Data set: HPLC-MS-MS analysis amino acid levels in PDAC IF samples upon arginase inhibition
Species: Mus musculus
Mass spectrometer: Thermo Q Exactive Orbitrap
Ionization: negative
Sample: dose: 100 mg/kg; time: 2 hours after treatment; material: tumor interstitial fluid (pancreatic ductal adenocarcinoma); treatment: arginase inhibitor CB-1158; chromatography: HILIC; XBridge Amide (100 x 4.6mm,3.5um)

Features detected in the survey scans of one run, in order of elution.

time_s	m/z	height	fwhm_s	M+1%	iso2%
541	424.088	4.4e4	6	-	-
543	261.050	5.3e5	11	-	-
543	134.047	3.7e5	23	-	-
543	156.939	3.0e5	13	-	-
543	272.065	2.7e5	10	-	-
543	157.046	2.2e5	17	-	-
543	263.066	1.7e5	9	-	-
543	401.974	1.2e5	9	-	-
543	370.043	1.1e5	9	-	-
543	156.975	1.1e5	14	-	-
543	327.000	1.0e5	10	-	-
543	299.989	9.9e4	10	-	-
543	255.035	8.6e4	10	-	-
543	361.044	8.3e4	9	-	-
543	350.016	8.2e4	10	-	-
543	177.968	7.6e4	10	-	-
543	424.978	7.2e4	11	-	-
543	157.007	7.1e4	7	-	-
543	162.957	7.0e4	16	-	-
543	216.028	6.6e4	16	-	-
543	374.056	6.1e4	7	-	-
543	192.004	5.6e4	9	-	-
543	420.081	5.5e4	6	-	-
543	278.079	4.9e4	10	-	-
543	431.141	4.4e4	11	-	-
543	110.899	3.1e4	7	-	-
544	473.036	4.6e5	9	-	-
544	252.039	3.3e5	11	-	-
544	156.979	1.6e5	14	-	-
544	156.977	1.6e5	13	-	-
544	203.067	1.3e5	10	-	-
544	397.967	1.2e5	10	-	-
544	475.034	1.2e5	10	-	-
544	168.078	1.2e5	13	-	-
544	303.996	9.1e4	10	-	-
544	289.995	6.4e4	11	-	-
544	217.012	4.1e4	13	-	-
544	119.073	3.3e4	9	-	-
546	168.991	4.2e5	14	-	-
546	156.966	1.9e5	13	-	-
